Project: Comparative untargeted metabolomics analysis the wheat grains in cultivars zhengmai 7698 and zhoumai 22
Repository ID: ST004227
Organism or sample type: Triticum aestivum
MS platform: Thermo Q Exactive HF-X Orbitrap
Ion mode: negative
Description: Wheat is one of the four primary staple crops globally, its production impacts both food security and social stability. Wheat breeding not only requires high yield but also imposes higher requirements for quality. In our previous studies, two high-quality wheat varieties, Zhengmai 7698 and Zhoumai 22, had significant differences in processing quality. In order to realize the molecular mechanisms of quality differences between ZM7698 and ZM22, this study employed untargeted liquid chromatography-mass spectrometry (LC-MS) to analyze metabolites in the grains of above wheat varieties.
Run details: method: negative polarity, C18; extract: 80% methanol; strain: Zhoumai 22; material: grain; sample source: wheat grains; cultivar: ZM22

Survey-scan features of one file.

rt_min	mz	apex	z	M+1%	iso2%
1.35	221.0660	9.1e6	2	45	-
1.35	656.2170	7.8e6	-	-	-
1.35	474.1465	6.3e6	-	-	-
1.35	495.1120	6.0e6	-	-	-
1.35	798.2400	5.6e6	-	-	-
1.35	722.2014	4.9e6	-	-	-
1.35	453.1011	4.6e6	-	-	-
1.35	517.1634	4.1e6	-	-	-
1.35	376.7063	2.8e6	-	-	-
1.35	319.0800	2.4e6	-	-	-
1.35	658.2151	2.2e6	-	-	-
1.35	190.0715	2.1e6	-	-	-
1.35	308.0986	1.6e6	-	-	-
1.35	407.0957	1.6e6	-	-	-
1.35	213.0165	1.4e6	-	-	-
1.35	669.2101	1.0e7	1	28	-
1.35	473.1626	8.7e6	-	-	-
1.35	537.1676	8.3e6	1	32	-
1.35	679.2164	7.2e6	1	45	-
1.35	998.3335	6.2e6	1	43	38
1.35	865.2422	5.8e6	1	28	-
1.35	379.0713	5.6e6	-	-	-
1.35	415.1456	5.6e6	-	-	-
1.35	1115.4135	5.2e6	-	-	-
1.35	953.3597	4.9e6	-	-	-
1.35	615.1540	4.4e6	-	-	-
1.35	437.0965	4.3e6	-	-	-
1.35	538.9205	4.0e6	-	-	-
1.35	657.1646	3.9e6	-	-	-
1.35	587.1590	3.5e6	-	-	-
1.35	349.0904	3.5e6	-	-	-
1.35	581.1936	3.4e6	-	-	-
1.35	691.1846	3.4e6	-	-	-
1.35	836.2804	3.4e6	-	-	-
1.35	1117.4130	3.3e6	-	-	-
1.35	499.1523	3.2e6	-	-	-
1.35	1277.4614	3.0e6	-	-	-
1.35	599.1494	2.8e6	-	-	-
1.35	377.4700	2.7e6	-	-	-
1.35	741.2299	2.5e6	-	-	-
